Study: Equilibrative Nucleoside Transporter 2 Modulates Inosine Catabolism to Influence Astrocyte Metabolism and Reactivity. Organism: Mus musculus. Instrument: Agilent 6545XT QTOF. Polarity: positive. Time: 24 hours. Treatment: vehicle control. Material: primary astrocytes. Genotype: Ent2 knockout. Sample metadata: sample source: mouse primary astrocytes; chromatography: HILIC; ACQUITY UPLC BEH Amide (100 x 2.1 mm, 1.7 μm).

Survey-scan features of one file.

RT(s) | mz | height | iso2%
196 | 115.123 | 5.2e3 | -
196 | 228.226 | 3.2e3 | -
196 | 236.148 | 2.5e3 | -
196 | 84.081 | 7.4e4 | -
196 | 158.165 | 3.7e4 | -
196 | 257.197 | 1.2e4 | -
196 | 141.138 | 8.6e3 | -
196 | 214.154 | 1.8e3 | -
197 | 215.223 | 6.6e4 | -
197 | 146.165 | 3.3e4 | -
197 | 224.128 | 5.3e3 | -
197 | 129.139 | 3.2e4 | -
197 | 203.223 | 1.3e4 | -
197 | 124.087 | 7.8e3 | -
197 | 160.901 | 3.6e3 | -
197 | 95.060 | 3.1e3 | -
197 | 198.197 | 2.0e3 | -
198 | 314.786 | 3.4e3 | -
198 | 370.753 | 2.0e3 | -
199 | 176.875 | 1.3e5 | 15
200 | 94.930 | 1.7e4 | -
200 | 96.928 | 2.2e3 | -
200 | 526.771 | 1.9e3 | -
200 | 568.782 | 6.6e3 | 43
200 | 372.828 | 5.2e3 | -
200 | 470.805 | 3.6e3 | -
200 | 290.883 | 3.2e3 | -
201 | 666.759 | 7.3e3 | 51
201 | 764.735 | 5.6e3 | 72
201 | 1060.662 | 1.8e3 | -
202 | 136.940 | 1.6e5 | 9
202 | 960.688 | 3.6e3 | 99
202 | 862.712 | 3.1e3 | 81
203 | 1158.639 | 1.8e3 | -
203 | 332.895 | 1.4e5 | 20
203 | 234.917 | 1.1e5 | 13
203 | 532.844 | 2.1e3 | -
204 | 528.848 | 6.1e4 | 31
204 | 724.801 | 1.1e4 | 48
204 | 432.868 | 3.2e3 | -
204 | 626.825 | 6.7e4 | 42
205 | 822.777 | 8.4e3 | 58
205 | 920.754 | 6.3e3 | 64
205 | 630.820 | 3.4e3 | -
205 | 1018.730 | 2.8e3 | -
206 | 430.870 | 1.1e4 | -
207 | 1020.728 | 2.4e3 | 30
226 | 514.871 | 1.7e3 | -
227 | 610.850 | 5.8e3 | 34
227 | 806.802 | 1.9e3 | -
227 | 708.826 | 1.7e3 | -
227 | 512.873 | 6.5e3 | -
227 | 414.896 | 4.3e3 | -
227 | 790.828 | 1.8e3 | -
228 | 316.919 | 1.9e4 | 14
228 | 496.899 | 5.2e3 | -
228 | 594.876 | 4.7e3 | -
228 | 300.946 | 1.3e4 | -
228 | 218.942 | 1.1e4 | -
228 | 480.925 | 5.6e3 | -
228 | 398.923 | 2.5e3 | -
229 | 464.952 | 5.6e3 | -
229 | 546.954 | 5.5e3 | -
229 | 710.959 | 3.4e3 | -
229 | 628.956 | 3.3e3 | -
229 | 792.962 | 2.3e3 | -
229 | 382.948 | 2.2e3 | -
231 | 1007.022 | 3.0e3 | -
232 | 515.007 | 1.8e4 | -
232 | 679.012 | 1.3e4 | -
232 | 597.010 | 1.0e4 | -
232 | 761.015 | 9.2e3 | -
232 | 843.017 | 5.3e3 | -
232 | 925.020 | 4.6e3 | -
232 | 268.998 | 8.5e4 | -
232 | 104.993 | 2.8e4 | -
232 | 433.004 | 1.9e4 | -
232 | 186.995 | 1.8e4 | -
232 | 694.986 | 6.3e3 | 6
232 | 612.983 | 5.4e3 | -
232 | 776.988 | 4.7e3 | -
232 | 858.990 | 2.9e3 | -
232 | 940.993 | 2.9e3 | -
232 | 351.000 | 2.7e3 | -
233 | 284.972 | 3.8e4 | 4
233 | 448.977 | 1.0e4 | 6
233 | 530.980 | 9.8e3 | 6
233 | 366.974 | 3.5e3 | -
233 | 710.959 | 2.9e3 | -
233 | 628.956 | 2.6e3 | -
233 | 792.962 | 2.5e3 | -
233 | 538.967 | 1.8e3 | -
233 | 300.945 | 1.2e4 | 10
233 | 128.953 | 9.7e3 | -
233 | 202.969 | 7.8e3 | 7
233 | 464.951 | 4.9e3 | 13
233 | 546.954 | 4.2e3 | 15
233 | 120.966 | 3.7e3 | -
233 | 292.959 | 3.6e3 | -
233 | 562.928 | 2.2e3 | -
233 | 554.941 | 2.0e3 | -
233 | 382.948 | 1.9e3 | -
233 | 472.938 | 1.8e3 | -
234 | 218.943 | 6.3e3 | -
234 | 308.932 | 5.7e3 | -
234 | 570.915 | 2.0e3 | -
234 | 480.925 | 1.7e3 | -
234 | 136.940 | 2.3e4 | 10
234 | 324.907 | 4.8e3 | -
234 | 316.919 | 3.7e3 | -
235 | 144.927 | 1.8e4 | -
236 | 160.901 | 2.9e4 | -
236 | 162.899 | 2.6e3 | -
236 | 296.065 | 2.0e3 | -
237 | 222.988 | 4.4e3 | -
237 | 207.014 | 3.8e3 | -
237 | 94.930 | 3.8e3 | -
238 | 176.875 | 1.6e4 | -
238 | 178.873 | 3.1e3 | -
241 | 87.044 | 3.6e3 | -
242 | 146.118 | 1.6e4 | -
242 | 84.045 | 4.6e3 | -
246 | 160.133 | 1.2e4 | -
248 | 553.169 | 1.0e5 | 4
248 | 537.194 | 2.6e4 | 2
248 | 515.212 | 2.4e4 | 2
248 | 810.270 | 5.1e3 | -
248 | 230.922 | 1.9e3 | -
248 | 794.295 | 1.7e3 | -
249 | 258.111 | 1.5e6 | 1
249 | 104.107 | 1.9e5 | -
249 | 236.993 | 3.8e4 | 4
249 | 184.073 | 3.7e4 | -
249 | 125.000 | 1.9e4 | -
249 | 166.063 | 6.5e3 | -
249 | 284.106 | 4.3e3 | -
249 | 98.984 | 2.0e3 | -
249 | 296.067 | 6.2e5 | 4
249 | 280.093 | 1.6e5 | 1
249 | 86.096 | 3.6e4 | -
249 | 221.018 | 2.4e4 | -
249 | 322.061 | 1.7e3 | -
250 | 400.039 | 4.1e3 | 11
250 | 362.083 | 3.9e3 | -
250 | 442.086 | 2.0e3 | -
255 | 369.212 | 4.1e3 | -
255 | 560.089 | 2.7e3 | 15
255 | 538.109 | 3.1e4 | 8
255 | 576.064 | 1.0e4 | 14
257 | 357.212 | 5.7e3 | -
258 | 110.071 | 9.2e3 | -
266 | 112.112 | 8.5e3 | -
266 | 127.123 | 7.5e3 | -
268 | 461.054 | 7.6e3 | 11
268 | 445.080 | 2.4e3 | -
268 | 423.099 | 4.5e4 | 4
269 | 459.039 | 1.5e4 | -
269 | 258.181 | 2.0e3 | -
269 | 421.084 | 9.0e4 | -
269 | 443.066 | 4.8e3 | -
271 | 56.049 | 3.6e3 | -
271 | 84.045 | 1.6e5 | -
271 | 102.055 | 1.9e4 | -
271 | 130.050 | 9.3e3 | -
271 | 148.060 | 4.2e3 | -
271 | 85.028 | 3.0e3 | -
271 | 261.928 | 2.6e3 | -
271 | 245.954 | 2.4e3 | -
271 | 223.972 | 2.0e3 | -
273 | 84.081 | 6.4e4 | -
274 | 176.875 | 4.0e3 | -
274 | 139.123 | 3.7e3 | -
275 | 160.901 | 3.0e3 | -
277 | 231.938 | 2.8e3 | -
277 | 247.911 | 2.3e3 | -
281 | 156.077 | 6.9e3 | -
281 | 227.114 | 7.8e3 | -
281 | 98.060 | 5.8e3 | -
281 | 144.065 | 2.4e3 | -
281 | 116.071 | 1.8e3 | -
282 | 98.096 | 1.0e4 | -
283 | 176.875 | 4.6e3 | -
285 | 261.144 | 2.5e3 | -
287 | 129.138 | 2.0e4 | -
289 | 346.046 | 1.9e3 | -
296 | 216.226 | 2.5e3 | -
297 | 203.222 | 3.3e3 | -
298 | 160.901 | 3.7e3 | -
300 | 348.070 | 3.4e4 | 1
300 | 136.062 | 1.3e4 | -
301 | 141.138 | 7.2e3 | -
303 | 227.223 | 2.3e4 | -
303 | 158.165 | 1.3e4 | -
304 | 646.042 | 3.3e3 | -
305 | 608.087 | 5.4e3 | -
305 | 204.086 | 3.0e3 | -
306 | 258.110 | 1.8e3 | -
307 | 664.115 | 2.0e4 | 3
308 | 198.196 | 1.8e3 | -
309 | 115.123 | 3.3e3 | -
309 | 85.084 | 2.5e3 | -
309 | 215.223 | 3.2e4 | -
309 | 146.165 | 9.6e3 | -
309 | 89.108 | 8.0e3 | -
309 | 228.225 | 2.6e3 | -
310 | 160.901 | 3.0e3 | -
311 | 203.223 | 3.5e3 | -
311 | 176.875 | 3.1e3 | -
312 | 72.081 | 1.0e4 | -
314 | 489.114 | 4.2e4 | 2
314 | 527.069 | 3.3e3 | -
314 | 511.095 | 2.2e3 | -
314 | 212.043 | 1.0e5 | -
314 | 423.078 | 8.0e3 | -
314 | 90.055 | 7.3e3 | -
314 | 170.057 | 6.4e3 | -
314 | 132.076 | 4.1e3 | -
314 | 122.996 | 3.8e3 | -
314 | 231.988 | 3.3e3 | -
314 | 195.016 | 2.7e3 | -
314 | 258.110 | 2.4e3 | -
314 | 461.033 | 2.1e3 | -
315 | 114.066 | 6.3e3 | -
315 | 249.999 | 5.2e3 | -
315 | 123.979 | 4.0e3 | -
315 | 216.014 | 3.3e3 | -
315 | 136.048 | 2.0e3 | -
315 | 445.059 | 1.9e3 | -
315 | 290.020 | 1.8e3 | -
315 | 526.126 | 9.5e3 | 8
315 | 152.022 | 2.0e3 | -
317 | 160.901 | 1.8e3 | -
318 | 129.139 | 1.7e4 | -
318 | 203.223 | 2.9e3 | -
319 | 405.007 | 1.9e3 | -
319 | 298.096 | 1.8e3 | -
319 | 399.144 | 5.2e4 | 3
319 | 250.093 | 5.3e3 | -
319 | 112.051 | 2.1e3 | -
319 | 324.059 | 1.9e3 | -
320 | 137.045 | 2.8e4 | -
320 | 371.035 | 1.7e3 | -
320 | 387.009 | 4.2e3 | -
321 | 357.122 | 6.1e3 | 10
322 | 215.223 | 3.0e4 | -
322 | 146.165 | 8.3e3 | -
322 | 112.112 | 7.2e3 | -
323 | 203.149 | 2.0e3 | -
328 | 428.037 | 7.4e4 | 1
328 | 136.062 | 4.7e3 | -
328 | 465.991 | 2.2e3 | -
330 | 112.051 | 3.7e3 | -
333 | 142.027 | 5.7e3 | -
334 | 283.045 | 2.1e3 | -
334 | 179.982 | 1.9e3 | -
335 | 340.080 | 6.7e3 | -
339 | 728.168 | 2.9e4 | 9
342 | 286.086 | 5.3e3 | -
343 | 202.976 | 1.8e3 | -
344 | 184.074 | 3.2e6 | -
344 | 86.097 | 2.7e5 | -
344 | 125.000 | 2.4e5 | -
344 | 98.985 | 4.0e4 | -
344 | 166.063 | 3.0e4 | -
344 | 104.107 | 2.4e4 | -
344 | 71.073 | 3.4e3 | -
344 | 62.963 | 2.3e3 | -
344 | 146.981 | 2.2e3 | -
344 | 389.120 | 1.8e3 | -
344 | 367.140 | 2.4e5 | 1
344 | 222.029 | 1.5e4 | 6
344 | 206.055 | 1.4e4 | -
344 | 427.105 | 1.3e4 | 3
344 | 80.974 | 6.6e3 | -
346 | 262.051 | 1.0e5 | 2
347 | 184.966 | 2.0e3 | -
350 | 158.165 | 2.9e3 | -
350 | 89.108 | 2.2e3 | -
350 | 116.071 | 5.1e3 | -
353 | 508.003 | 5.6e4 | 1
354 | 529.983 | 5.3e3 | -
355 | 545.957 | 6.0e3 | 7
356 | 247.094 | 2.2e3 | -
357 | 119.035 | 2.0e3 | -
358 | 136.062 | 3.5e4 | -
362 | 444.030 | 1.7e3 | -
365 | 112.112 | 1.8e3 | -
366 | 70.065 | 2.6e3 | -
366 | 146.165 | 2.2e3 | -
366 | 158.093 | 5.0e3 | -
367 | 175.119 | 2.4e5 | -
367 | 116.071 | 3.1e4 | -
367 | 130.097 | 2.0e4 | -
368 | 184.073 | 6.3e4 | -
368 | 262.050 | 3.2e3 | -
369 | 484.974 | 3.0e3 | -
370 | 613.160 | 2.1e5 | 6
371 | 651.113 | 6.1e3 | 14
371 | 635.140 | 5.1e3 | 8
373 | 189.134 | 5.6e3 | -
373 | 139.123 | 2.9e3 | -
381 | 483.990 | 2.0e3 | -
382 | 112.051 | 3.4e3 | -
387 | 375.224 | 1.2e4 | -
387 | 130.086 | 9.6e3 | -
388 | 523.997 | 3.8e3 | -
388 | 147.113 | 3.3e3 | -
391 | 189.160 | 2.2e4 | -
397 | 144.102 | 2.4e3 | -
398 | 242.642 | 4.3e3 | -
398 | 171.149 | 1.8e3 | -
398 | 260.197 | 1.8e4 | -
398 | 484.275 | 2.3e3 | -
403 | 112.112 | 4.1e3 | -
404 | 218.149 | 2.3e3 | -
404 | 89.108 | 7.2e3 | -
405 | 158.165 | 1.3e4 | -
405 | 129.139 | 8.9e3 | -
406 | 227.223 | 2.1e4 | -
411 | 144.102 | 1.2e5 | -
411 | 72.081 | 2.7e4 | -
411 | 84.081 | 9.9e4 | -
411 | 161.129 | 2.9e4 | -
418 | 115.123 | 2.5e3 | -
419 | 246.182 | 1.6e5 | 1
419 | 142.086 | 7.6e3 | -
420 | 230.186 | 9.6e3 | -
420 | 98.096 | 7.4e3 | -
423 | 215.223 | 1.7e4 | -
423 | 146.165 | 7.0e3 | -
426 | 127.123 | 4.7e3 | -
428 | 357.249 | 1.3e4 | -
429 | 261.174 | 2.2e4 | -
431 | 141.138 | 4.8e3 | -
431 | 173.074 | 3.4e3 | -
431 | 175.144 | 2.5e3 | -
433 | 298.186 | 3.8e3 | -
433 | 228.226 | 2.3e3 | -
443 | 369.249 | 2.8e3 | -
455 | 713.218 | 2.8e3 | -
456 | 709.936 | 1.4e5 | -
456 | 710.079 | 1.4e5 | -
456 | 828.090 | 1.3e5 | -
456 | 993.506 | 1.1e5 | 1
456 | 993.707 | 1.1e5 | 1
456 | 710.222 | 9.5e4 | -
456 | 993.305 | 7.4e4 | 2
456 | 994.107 | 4.6e4 | -
456 | 709.648 | 3.2e4 | 1
456 | 827.755 | 3.0e4 | -
456 | 710.508 | 2.8e4 | -
456 | 993.103 | 2.3e4 | -
456 | 621.444 | 9.0e3 | -
456 | 1241.626 | 4.0e3 | -
456 | 1001.094 | 3.2e3 | 13
456 | 1001.495 | 3.1e3 | -
456 | 713.074 | 2.9e3 | -
456 | 1000.893 | 2.9e3 | 33
456 | 1242.126 | 2.7e3 | -
456 | 1241.374 | 2.6e3 | -
456 | 858.413 | 2.0e3 | -
456 | 721.217 | 1.9e3 | -
456 | 715.355 | 1.9e3 | -
456 | 841.084 | 1.8e3 | -
456 | 709.792 | 9.0e4 | -
456 | 827.923 | 9.0e4 | -
456 | 993.907 | 7.6e4 | 1
456 | 710.365 | 5.7e4 | -
456 | 998.101 | 1.0e4 | -
456 | 997.900 | 9.9e3 | -
456 | 621.319 | 9.7e3 | -
456 | 998.301 | 7.4e3 | -
456 | 621.569 | 6.9e3 | -
456 | 997.699 | 6.8e3 | -
456 | 621.194 | 6.4e3 | -
456 | 998.501 | 4.1e3 | -
456 | 831.752 | 3.7e3 | -
456 | 1001.295 | 3.4e3 | -
456 | 621.068 | 2.8e3 | -
456 | 997.499 | 2.7e3 | -
456 | 834.412 | 2.5e3 | -
456 | 831.584 | 2.5e3 | -
456 | 712.931 | 2.0e3 | -
456 | 1001.695 | 1.9e3 | -
456 | 834.747 | 1.9e3 | -
457 | 621.820 | 2.3e3 | -
457 | 713.361 | 2.2e3 | -
457 | 721.073 | 1.7e3 | -
460 | 129.138 | 6.9e3 | -
464 | 712.220 | 2.1e3 | -
472 | 246.181 | 3.6e3 | -
475 | 206.151 | 2.3e3 | -
484 | 779.702 | 2.2e3 | -
485 | 952.410 | 2.7e3 | -
486 | 779.428 | 2.4e3 | -
487 | 952.521 | 3.7e3 | -
487 | 952.633 | 3.3e3 | -
487 | 779.520 | 2.7e3 | -
487 | 779.793 | 1.8e3 | -
488 | 779.611 | 3.0e3 | -
490 | 952.744 | 3.3e3 | -
490 | 952.855 | 2.0e3 | -
523 | 224.128 | 4.9e3 | -
534 | 174.160 | 2.1e3 | -
537 | 510.196 | 2.8e3 | -
538 | 343.144 | 7.3e3 | -
538 | 176.092 | 4.1e3 | -
540 | 685.280 | 3.4e3 | -
742 | 201.102 | 2.7e3 | -
777 | 122.081 | 2.3e3 | -
783 | 116.107 | 7.0e3 | -
785 | 58.065 | 3.2e3 | -
